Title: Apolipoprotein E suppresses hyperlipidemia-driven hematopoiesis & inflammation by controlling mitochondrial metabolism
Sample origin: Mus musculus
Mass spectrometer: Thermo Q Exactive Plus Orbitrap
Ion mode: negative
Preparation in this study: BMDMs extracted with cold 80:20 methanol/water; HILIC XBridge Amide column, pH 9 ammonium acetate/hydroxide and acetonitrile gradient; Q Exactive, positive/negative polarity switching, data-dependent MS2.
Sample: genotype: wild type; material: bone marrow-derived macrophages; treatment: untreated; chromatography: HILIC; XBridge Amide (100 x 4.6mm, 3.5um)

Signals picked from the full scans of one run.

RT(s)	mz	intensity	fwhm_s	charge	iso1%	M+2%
276	114.0198	8.1e4	73	-	-	-
276	61.7615	5.6e4	19	-	-	-
278	62.0018	6.7e5	8	-	-	-
278	62.0061	5.7e5	10	-	-	-
278	243.7573	7.5e4	17	-	-	-
278	370.1086	5.6e4	12	-	-	-
278	635.7540	5.4e4	17	-	-	-
278	619.7793	5.2e4	13	-	-	-
278	167.8778	4.2e4	12	-	-	-
280	61.9378	8.2e5	29	-	-	-
280	61.9753	5.5e5	14	-	-	-
280	433.8477	1.8e5	49	-	-	-
280	305.0293	7.3e4	43	-	-	-
280	144.1114	6.8e4	22	-	-	-
281	149.9948	2.2e5	99	-	-	-
281	209.8699	1.1e5	13	-	-	-
281	425.1244	8.1e4	39	-	-	-
281	275.1140	7.4e4	27	-	-	-
283	162.9141	8.2e5	42	1	13	-
283	114.9364	7.3e5	8	-	-	-
283	62.0014	6.7e5	15	-	-	-
283	115.9209	5.5e5	41	-	-	-
283	219.0068	4.7e5	12	-	-	-
283	250.0572	3.3e5	46	-	-	-
283	163.9123	2.2e5	42	-	-	-
283	231.9438	2.2e5	46	-	-	-
283	216.8306	2.0e5	46	-	-	-
283	247.9179	1.6e5	52	-	-	-
283	61.9925	1.4e5	39	-	-	-
283	205.8674	1.3e5	30	-	-	-
283	147.9633	1.3e5	17	-	-	-
283	221.0041	1.3e5	8	-	-	-
283	105.0459	1.3e5	123	-	-	-
283	209.8384	1.2e5	14	-	-	-
283	102.0561	8.3e4	34	-	-	-
283	146.9722	7.8e4	19	-	-	-
285	62.0065	5.8e5	35	-	-	-
285	245.9084	7.8e4	15	-	-	-
285	446.1912	6.2e4	84	-	-	-
285	200.1742	5.8e4	48	-	-	-
285	306.1565	5.5e4	15	-	-	-
285	169.8776	5.2e4	14	-	-	-
286	304.0792	6.3e5	38	1	13	9
286	396.0881	2.6e5	68	1	21	-
286	126.0199	1.2e5	15	-	-	-
286	417.8734	7.0e4	26	-	-	-
288	61.9372	9.8e5	10	-	-	-
288	61.9902	9.7e5	24	-	-	-
288	304.0267	8.9e5	59	-	-	-
288	114.9365	5.9e5	21	-	-	-
288	306.0237	3.1e5	66	-	-	-
288	165.0196	1.7e5	68	-	-	-
288	354.0870	1.2e5	38	-	-	-
288	144.0305	8.2e4	31	-	-	-
288	320.1358	7.7e4	24	-	-	-
288	292.1487	7.6e4	43	-	-	-
288	119.0307	7.2e4	22	-	-	-
288	118.8994	5.8e4	10	-	-	-
288	160.0618	5.2e4	43	-	-	-
288	454.0017	5.1e4	20	-	-	-
290	125.9003	7.4e5	49	-	-	-
290	223.7986	5.1e5	36	1	11	-
290	226.0110	3.3e5	26	-	-	-
290	158.9119	1.5e5	24	-	-	-
290	221.8749	1.2e5	14	-	-	-
290	134.8889	9.7e4	14	-	-	-
290	248.0601	8.0e4	21	-	-	-
290	223.8727	7.1e4	22	-	-	-
290	353.8828	6.2e4	7	-	-	-
291	219.8754	1.4e5	15	-	-	-
291	227.7939	7.4e4	34	-	-	-
293	217.8785	3.9e5	15	-	-	-
293	91.0304	2.2e5	22	-	-	-
293	298.0604	8.4e4	31	-	-	-
293	119.0392	8.0e4	19	-	-	-
293	139.1131	7.6e4	15	-	-	-
293	167.8778	5.0e4	10	-	-	-
295	221.8009	3.3e5	39	-	-	-
295	134.9003	1.3e5	15	-	-	-
295	197.8083	1.0e5	12	-	-	-
295	195.8112	7.5e4	15	-	-	-
295	194.8560	6.7e4	12	-	-	-
295	169.1238	5.6e4	33	-	-	-
295	297.1714	5.1e4	16	-	-	-
295	109.0409	4.5e4	32	-	-	-
297	132.9005	7.9e5	27	-	-	-
297	216.8807	1.5e5	14	-	-	-
297	155.8660	9.6e4	17	-	-	-
297	196.8536	9.1e4	7	-	-	-
297	106.0412	8.8e4	46	-	-	-
297	199.8053	6.6e4	9	-	-	-
297	223.1343	4.9e4	22	-	-	-
298	153.8689	1.7e5	14	-	-	-
298	138.8903	1.3e5	34	-	-	-
298	134.8896	1.1e5	22	-	-	-
298	190.8596	1.1e5	16	-	-	-
298	134.8907	1.0e5	19	-	-	-
298	133.9920	9.2e4	41	-	-	-
298	329.1766	8.7e4	22	-	-	-
298	218.8768	8.3e4	12	-	-	-
298	192.8566	6.7e4	14	-	-	-
298	285.1711	6.4e4	46	-	-	-
298	119.0315	5.4e4	14	-	-	-
298	164.0721	5.3e4	27	-	-	-
298	134.9373	4.6e4	17	-	-	-
300	302.0556	2.6e5	124	-	-	-
300	121.9442	1.4e5	26	-	-	-
300	171.1101	9.6e4	19	-	-	-
300	179.0351	8.5e4	48	-	-	-
300	137.9182	6.8e4	24	-	-	-
300	121.0143	5.9e4	24	-	-	-
300	300.0763	5.7e4	15	-	-	-
300	268.7793	5.7e4	17	-	-	-
302	132.8681	8.5e5	26	-	-	-
302	134.8654	5.2e5	26	-	-	-
302	169.8343	2.8e5	19	-	-	-
302	225.7962	2.8e5	43	-	-	-
302	167.8371	2.7e5	19	-	-	-
302	135.9211	2.4e5	22	-	-	-
302	416.0230	2.2e5	108	-	-	-
302	171.8319	1.5e5	15	-	-	-
302	287.2232	1.1e5	21	-	-	-
302	209.1186	9.5e4	58	-	-	-
302	119.0393	7.5e4	119	-	-	-
302	208.0326	7.3e4	31	-	-	-
302	236.9532	6.7e4	41	-	-	-
302	191.1081	6.4e4	80	-	-	-
302	171.3360	6.2e4	27	-	-	-
302	154.0877	6.2e4	33	-	-	-
302	141.0560	5.9e4	21	-	-	-
302	206.0073	5.4e4	7	-	-	-
304	213.1136	5.1e5	50	1	16	-
304	119.9472	3.5e5	27	-	-	-
304	136.8634	2.2e5	24	-	-	-
304	268.0498	2.2e5	44	-	-	-
304	205.0873	1.2e5	46	-	-	-
304	171.0951	1.1e5	9	-	-	-
304	153.0924	9.3e4	51	-	-	-
304	121.0249	8.9e4	12	-	-	-
304	305.1725	6.2e4	24	-	-	-
304	342.0958	5.7e4	19	-	-	-
304	156.0669	5.5e4	29	-	-	-
304	283.1548	5.2e4	17	-	-	-
304	214.1533	4.1e4	24	-	-	-
305	200.0932	6.6e4	33	-	-	-
305	205.0509	5.5e4	31	-	-	-
307	171.1106	1.0e5	45	-	-	-
307	141.0127	8.3e4	12	-	-	-
307	105.9606	4.3e4	9	-	-	-
309	269.0800	1.7e5	34	-	-	-
309	225.1499	6.9e4	48	-	-	-
309	139.0515	4.1e4	22	-	-	-
310	71.0140	5.4e5	39	-	-	-
310	242.1765	5.2e5	27	1	13	-
310	289.1021	6.3e4	19	-	-	-
310	157.9710	6.0e4	22	-	-	-
312	116.9288	8.7e5	84	-	-	-
312	114.9365	3.6e5	31	-	-	-
312	184.9820	7.6e4	22	-	-	-
312	268.0944	6.2e4	21	-	-	-
312	118.0414	5.9e4	50	-	-	-
314	168.0670	8.7e5	17	1	11	-
314	192.0492	4.1e5	31	-	-	-
314	334.0957	1.9e5	33	-	-	-
314	108.9021	1.1e5	31	-	-	-
314	117.9289	9.9e4	75	-	-	-
314	279.0572	9.4e4	29	-	-	-
314	204.0437	9.2e4	12	-	-	-
314	379.1802	8.9e4	55	-	-	-
314	254.9685	7.8e4	91	-	-	-
314	241.0508	7.8e4	26	-	-	-
314	96.0093	6.1e4	77	-	-	-
314	285.0771	5.6e4	19	-	-	-
314	150.0563	5.4e4	15	-	-	-
314	301.1663	5.4e4	27	-	-	-
315	110.8992	6.8e4	31	-	-	-
317	209.9494	2.6e5	19	-	-	-
317	413.1415	8.4e4	24	-	-	-
317	205.1600	6.8e4	36	-	-	-
317	233.1397	6.2e4	14	-	-	-
317	172.0985	5.9e4	29	-	-	-
317	309.1380	5.6e4	29	-	-	-
317	415.1570	5.0e4	24	-	-	-
317	112.0235	4.8e4	22	-	-	-
319	333.0922	1.0e6	29	-	-	-
319	267.0909	6.9e5	68	-	-	-
319	303.0491	6.8e5	101	-	-	-
319	391.2863	3.8e5	19	1	29	-
319	193.0509	3.4e5	50	-	-	-
319	194.0132	1.6e5	62	-	-	-
319	225.1136	1.5e5	62	-	-	-
319	171.0953	1.2e5	20	-	-	-
319	173.1078	8.5e4	48	-	-	-
319	314.7279	8.4e4	29	-	-	-
319	119.0307	8.3e4	123	-	-	-
319	135.9454	6.2e4	63	-	-	-
319	142.9755	5.0e4	10	-	-	-
319	342.0427	4.7e4	14	-	-	-
319	287.1140	4.6e4	29	-	-	-
319	343.2135	4.5e4	22	-	-	-
321	257.1763	3.5e5	36	1	17	-
321	253.1061	2.2e5	31	-	-	-
321	237.0771	1.8e5	60	-	-	-
321	418.0426	1.4e5	19	-	-	-
321	266.1611	1.4e5	32	-	-	-
321	377.1648	1.2e5	29	-	-	-
321	141.0114	1.1e5	32	-	-	-
321	451.3076	1.0e5	26	-	-	-
321	121.0342	8.8e4	45	-	-	-
321	175.1228	8.4e4	62	-	-	-
321	287.1869	5.9e4	34	-	-	-
321	351.1487	4.9e4	17	-	-	-
321	159.0916	4.8e4	9	-	-	-
321	221.0669	4.7e4	19	-	-	-
321	259.0827	4.6e4	17	-	-	-
322	111.0202	9.7e5	34	-	-	-
322	243.1604	8.9e5	51	1	14	-
322	178.8156	5.8e5	53	-	-	-
322	215.0152	5.5e5	99	-	-	-
322	243.1241	4.2e5	82	1	14	-
322	180.8133	2.6e5	50	-	-	-
322	273.2074	1.0e5	22	-	-	-
322	137.0279	1.0e5	33	-	-	-
322	142.0876	7.6e4	38	-	-	-
322	200.0027	7.5e4	62	-	-	-
322	264.7427	7.0e4	33	-	-	-
322	363.1485	6.5e4	31	-	-	-
322	289.1662	6.3e4	84	-	-	-
322	195.1030	6.1e4	41	-	-	-
322	323.1171	5.2e4	24	-	-	-
322	261.1712	4.9e4	31	-	-	-
322	279.0912	4.5e4	21	-	-	-
324	129.0196	7.9e5	38	-	-	-
324	188.1376	4.4e5	43	-	-	-
324	321.0098	4.0e5	17	-	-	-
324	176.8176	3.6e5	56	-	-	-
324	277.0601	2.6e5	27	-	-	-
324	301.1046	1.8e5	53	-	-	-
324	128.0104	1.6e5	123	-	-	-
324	191.0718	1.5e5	39	-	-	-
324	173.1106	1.1e5	63	-	-	-
324	121.0250	1.1e5	24	-	-	-
324	311.6981	9.9e4	27	-	-	-
324	169.0986	9.2e4	27	-	-	-
324	365.1646	7.3e4	36	-	-	-
324	232.1274	6.2e4	48	-	-	-
324	283.1555	4.5e4	22	-	-	-
326	323.0078	3.9e5	19	-	-	-
326	226.7612	1.1e5	38	-	-	-
326	239.0905	1.1e5	34	-	-	-
326	303.6816	1.1e5	15	-	-	-
326	186.0776	9.3e4	38	-	-	-
326	304.0521	6.2e4	87	-	-	-
326	215.0565	5.4e4	36	-	-	-
327	178.8445	9.1e5	14	-	-	-
327	180.8424	8.4e5	17	-	-	-
327	211.0979	5.6e5	74	-	-	-
327	224.7632	5.2e5	36	-	-	-
327	163.8968	2.6e5	31	-	-	-
327	266.7410	2.0e5	33	-	-	-
327	259.7315	1.5e5	19	-	-	-
327	166.0513	1.4e5	31	-	-	-
327	257.7338	1.4e5	22	-	-	-
327	200.1012	1.3e5	58	-	-	-
327	213.7842	1.2e5	26	-	-	-
327	155.1081	1.2e5	56	-	-	-
327	313.6962	1.1e5	29	-	-	-
327	268.9856	1.1e5	31	-	-	-
327	255.0644	9.6e4	55	-	-	-
327	253.0756	8.0e4	51	-	-	-
327	215.7818	7.2e4	24	-	-	-
327	261.7293	7.2e4	7	-	-	-
327	582.3798	6.7e4	9	-	-	-
327	270.7382	6.6e4	36	-	-	-
327	154.8496	6.1e4	27	-	-	-
327	299.1869	6.1e4	48	-	-	-
327	211.7863	5.2e4	21	-	-	-
329	222.7651	6.7e5	38	-	-	-
329	165.8947	2.7e5	29	-	-	-
329	179.8446	1.0e5	14	-	-	-
329	181.8426	9.1e4	15	-	-	-
329	301.6837	8.5e4	15	-	-	-
331	157.0939	4.8e4	12	-	-	-
333	207.1029	1.4e5	48	-	-	-
333	174.9070	1.3e5	31	-	-	-
333	140.0720	1.1e5	46	-	-	-
333	554.3479	9.1e4	9	-	-	-
333	167.1081	6.5e4	50	-	-	-
333	157.0805	5.5e4	17	-	-	-
334	199.0979	1.3e6	53	-	-	-
334	187.0616	8.9e5	136	1	12	-
334	231.1240	5.5e5	77	-	-	-
334	245.1761	3.6e5	63	1	17	-
334	254.8824	3.3e5	39	-	-	-
334	220.7671	2.8e5	39	-	-	-
334	176.9050	1.2e5	44	-	-	-
334	266.9877	1.2e5	27	-	-	-
334	212.1012	7.4e4	62	-	-	-
334	181.0874	7.4e4	50	-	-	-
334	162.9203	6.7e4	44	-	-	-
334	219.0666	6.5e4	39	-	-	-
334	61.0204	6.0e4	26	-	-	-
336	268.7397	1.7e5	34	-	-	-
336	228.1608	1.6e5	27	-	-	-
336	500.2789	1.3e5	10	-	-	-
336	145.0447	1.0e5	15	-	-	-
336	141.0118	1.0e5	22	-	-	-
336	327.0914	1.0e5	44	-	-	-
336	120.8906	8.6e4	14	-	-	-
336	123.0340	8.6e4	60	-	-	-
336	140.8423	6.6e4	19	-	-	-
336	113.0974	5.3e4	38	-	-	-
336	182.8109	4.7e4	14	-	-	-
338	121.0339	1.3e5	20	-	-	-
338	141.0228	1.1e5	57	-	-	-
338	121.0144	6.9e4	17	-	-	-
338	132.0491	6.6e4	62	-	-	-
339	133.0661	6.3e5	34	1	9	-
339	121.0252	1.3e5	20	-	-	-
339	301.2025	9.0e4	72	-	-	-
339	160.9222	8.4e4	41	-	-	-
339	227.0542	6.1e4	15	-	-	-
341	203.0330	3.4e5	34	-	-	-
341	163.0404	2.6e5	55	-	-	-
341	267.7482	1.9e5	34	-	-	-
341	121.0344	1.2e5	17	-	-	-
341	363.0682	1.0e5	29	-	-	-
341	227.0678	9.1e4	15	-	-	-
341	101.0074	6.3e4	56	-	-	-
341	330.8623	5.6e4	17	-	-	-
341	120.9935	5.5e4	12	-	-	-
341	91.0556	5.1e4	12	-	-	-
341	121.0785	4.9e4	12	-	-	-
343	193.0873	9.3e5	53	-	-	-
343	177.0560	6.8e5	55	1	11	-
343	209.0458	4.6e5	55	1	11	-
343	252.8845	3.2e5	39	-	-	-
343	179.0717	2.9e5	55	-	-	-
343	259.1917	2.6e5	60	-	-	-
343	126.9053	2.3e5	68	-	-	-
343	307.1127	2.2e5	29	-	-	-
343	284.9804	1.7e5	48	-	-	-
343	216.9541	1.4e5	46	-	-	-
343	68.0143	1.3e5	142	-	-	-
343	269.7462	1.2e5	34	-	-	-
343	77.0399	1.2e5	56	-	-	-
343	269.1068	1.0e5	60	-	-	-
343	217.0178	1.0e5	22	-	-	-
343	265.7504	9.1e4	34	-	-	-
343	182.8253	8.2e4	38	-	-	-
343	342.0427	7.0e4	19	-	-	-
343	249.0631	5.7e4	26	-	-	-
343	283.0293	5.2e4	14	-	-	-
343	216.1326	5.1e4	56	-	-	-
345	306.9941	2.4e5	27	-	-	-
345	308.9920	2.0e5	29	-	-	-
345	151.0404	1.8e5	65	-	-	-
345	121.0252	1.3e5	10	-	-	-
345	263.0444	1.2e5	26	-	-	-
345	197.0491	8.8e4	108	-	-	-
345	297.1016	8.1e4	72	-	-	-
345	236.9180	6.9e4	31	-	-	-
345	234.9204	6.7e4	20	-	-	-
345	156.9844	6.5e4	60	-	-	-
345	258.7826	6.5e4	27	-	-	-
345	139.1132	5.4e4	31	-	-	-
345	178.9885	5.1e4	15	-	-	-
345	287.1869	4.6e4	17	-	-	-
346	171.8481	3.9e5	46	-	-	-
346	125.0610	3.5e5	70	-	-	-
346	141.0924	2.7e5	62	-	-	-
346	91.0304	2.4e5	102	-	-	-
346	123.0123	9.9e4	56	-	-	-
346	351.1125	8.1e4	102	-	-	-
346	348.0863	6.8e4	12	-	-	-
346	173.3556	6.1e4	15	-	-	-
346	138.0563	5.9e4	24	-	-	-
346	172.8807	5.8e4	19	-	-	-
346	159.9395	5.3e4	24	-	-	-
346	152.8518	5.3e4	31	-	-	-
346	127.0597	4.5e4	10	-	-	-
348	158.9117	1.5e5	41	-	-	-
348	295.1227	9.6e4	63	-	-	-
348	180.0159	9.5e4	63	-	-	-
348	139.0768	9.0e4	82	-	-	-
348	153.0230	8.3e4	51	-	-	-
348	398.9349	4.9e4	10	-	-	-
350	101.0609	1.1e6	43	1	5	-
350	147.0551	2.0e5	34	-	-	-
350	141.0225	1.2e5	63	-	-	-
350	173.1264	1.2e5	48	-	-	-
350	232.9251	1.2e5	65	-	-	-
350	387.0894	7.8e4	41	-	-	-
350	144.8685	7.1e4	32	-	-	-
350	209.0952	7.1e4	27	-	-	-
350	110.8992	5.2e4	15	-	-	-
351	169.8500	1.1e6	48	-	-	-
351	167.8519	7.6e5	50	-	-	-
351	231.1605	7.0e5	77	1	17	-
351	322.9551	6.0e5	44	-	-	-
